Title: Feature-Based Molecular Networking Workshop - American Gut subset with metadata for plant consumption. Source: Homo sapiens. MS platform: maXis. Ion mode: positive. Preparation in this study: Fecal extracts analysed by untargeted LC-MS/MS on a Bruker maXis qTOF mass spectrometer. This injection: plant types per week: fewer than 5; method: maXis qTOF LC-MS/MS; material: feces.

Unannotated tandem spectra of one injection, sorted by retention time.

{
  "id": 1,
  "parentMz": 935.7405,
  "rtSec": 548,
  "mz_array": [255.2327, 256.2406, 283.2654, 284.2685, 285.2731, 311.2964, 312.2971, 416.3497],
  "intensity_array": [18, 4, 100, 13, 3, 38, 6, 3]
}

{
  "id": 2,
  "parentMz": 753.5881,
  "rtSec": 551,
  "mz_array": [202.0732, 227.1978, 255.2340, 256.2373, 283.2625, 284.2642, 497.3474, 749.6751, 750.6392, 753.5886],
  "intensity_array": [1, 1, 1, 2, 3, 1, 1, 1, 1, 100]
}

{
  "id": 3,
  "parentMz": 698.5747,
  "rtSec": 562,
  "mz_array": [76.0400, 323.2700, 341.2876, 342.2885, 416.3174, 417.3205, 418.3239, 678.6321, 696.6299, 696.6856],
  "intensity_array": [5, 9, 16, 6, 100, 29, 9, 4, 4, 4]
}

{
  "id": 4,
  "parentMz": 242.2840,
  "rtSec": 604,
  "mz_array": [84.0783, 155.0610, 242.2857],
  "intensity_array": [8, 13, 100]
}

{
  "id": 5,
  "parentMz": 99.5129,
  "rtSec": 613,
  "mz_array": [74.9417, 85.9428, 88.0061, 96.0103, 97.0110],
  "intensity_array": [7, 5, 11, 13, 100]
}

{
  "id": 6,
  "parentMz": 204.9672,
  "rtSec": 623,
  "mz_array": [114.9728, 118.9516, 119.9497, 143.9391, 149.9596, 154.9668, 163.9435, 181.9501, 186.9558, 200.9239],
  "intensity_array": [23, 13, 13, 16, 18, 17, 31, 100, 22, 19]
}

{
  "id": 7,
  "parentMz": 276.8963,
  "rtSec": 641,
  "mz_array": [169.9346, 186.9385, 201.9239, 203.9391, 213.9241, 215.8976, 229.9434, 231.9308, 252.8761, 253.8844],
  "intensity_array": [48, 21, 23, 25, 100, 15, 18, 26, 20, 21]
}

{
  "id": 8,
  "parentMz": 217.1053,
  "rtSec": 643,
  "mz_array": [100.9331, 107.9500, 116.9642, 133.9308, 144.9836, 166.9840, 169.9495, 199.0431, 211.9390, 217.1060],
  "intensity_array": [15, 9, 6, 16, 13, 17, 13, 9, 10, 100]
}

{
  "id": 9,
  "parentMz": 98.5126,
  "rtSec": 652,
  "mz_array": [86.0083, 87.0005, 88.9522, 90.9491, 95.0140, 96.0098, 96.0448],
  "intensity_array": [8, 35, 10, 8, 13, 100, 5]
}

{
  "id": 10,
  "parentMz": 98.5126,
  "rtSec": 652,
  "mz_array": [84.8757, 86.0047, 87.0044, 96.0088],
  "intensity_array": [4, 4, 100, 26]
}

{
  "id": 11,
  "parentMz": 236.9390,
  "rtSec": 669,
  "mz_array": [87.0408, 165.9093, 169.9339, 177.9131, 179.9235, 186.9370, 201.9220, 203.9332, 213.9236, 232.9347],
  "intensity_array": [16, 21, 36, 16, 15, 27, 28, 36, 100, 22]
}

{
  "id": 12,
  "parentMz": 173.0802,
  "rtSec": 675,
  "mz_array": [89.9445, 90.9045, 102.9459, 108.9110, 118.9101, 148.9785, 149.9401, 150.0165, 167.8617, 173.0795],
  "intensity_array": [11, 18, 11, 22, 11, 21, 34, 14, 13, 100]
}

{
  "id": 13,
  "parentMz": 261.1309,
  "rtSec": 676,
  "mz_array": [159.9711, 201.0609, 201.0911, 212.2021, 261.1290],
  "intensity_array": [5, 16, 9, 9, 100]
}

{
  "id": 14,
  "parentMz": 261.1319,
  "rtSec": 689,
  "mz_array": [161.1311, 207.1699, 242.2537, 259.1066, 259.3255, 261.1343],
  "intensity_array": [6, 15, 9, 9, 9, 100]
}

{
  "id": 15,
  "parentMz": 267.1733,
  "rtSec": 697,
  "mz_array": [97.0681, 98.9831, 99.0048, 109.1008, 157.9271, 239.2120, 240.1928, 249.8737, 261.8992],
  "intensity_array": [12, 100, 4, 7, 14, 10, 12, 13, 12]
}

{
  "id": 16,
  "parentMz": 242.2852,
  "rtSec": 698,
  "mz_array": [163.1479, 220.8791, 242.2885],
  "intensity_array": [9, 5, 100]
}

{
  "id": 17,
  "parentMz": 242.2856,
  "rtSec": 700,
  "mz_array": [242.1844, 242.2839],
  "intensity_array": [11, 100]
}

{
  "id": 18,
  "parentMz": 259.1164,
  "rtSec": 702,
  "mz_array": [76.9356, 95.0883, 198.9198, 209.8922, 240.2727, 259.1162],
  "intensity_array": [5, 10, 19, 13, 12, 100]
}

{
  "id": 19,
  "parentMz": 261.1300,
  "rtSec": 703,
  "mz_array": [182.1002, 241.8411, 259.1154, 261.1313],
  "intensity_array": [12, 9, 19, 100]
}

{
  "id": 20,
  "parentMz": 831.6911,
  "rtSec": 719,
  "mz_array": [283.2636, 284.2668, 311.2943, 312.2987],
  "intensity_array": [100, 16, 95, 26]
}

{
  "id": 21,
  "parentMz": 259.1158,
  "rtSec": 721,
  "mz_array": [81.0683, 191.1064, 259.1123],
  "intensity_array": [19, 10, 100]
}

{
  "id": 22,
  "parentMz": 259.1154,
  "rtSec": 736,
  "mz_array": [129.0585, 160.1167, 242.1229, 249.8360, 252.0464, 257.2915, 259.1159],
  "intensity_array": [10, 17, 16, 13, 9, 8, 100]
}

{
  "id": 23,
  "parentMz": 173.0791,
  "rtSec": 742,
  "mz_array": [90.9038, 92.0710, 127.0880, 131.9498, 173.0782],
  "intensity_array": [11, 16, 11, 10, 100]
}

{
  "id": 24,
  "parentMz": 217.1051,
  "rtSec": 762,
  "mz_array": [124.0769, 136.9547, 148.9572, 164.8917, 179.9743, 217.1061],
  "intensity_array": [12, 10, 7, 7, 4, 100]
}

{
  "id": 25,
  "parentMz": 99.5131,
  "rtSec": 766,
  "mz_array": [74.9411, 87.0035, 88.0048, 89.0019, 89.9501, 96.0108, 97.0088, 98.0074],
  "intensity_array": [7, 55, 42, 14, 12, 100, 43, 5]
}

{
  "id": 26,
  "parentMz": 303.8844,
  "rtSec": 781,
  "mz_array": [189.8778, 190.8804, 198.9045, 208.8832, 215.9014, 226.8918, 251.8889, 278.8752, 280.8698, 298.8785],
  "intensity_array": [15, 18, 30, 44, 23, 100, 16, 33, 39, 22]
}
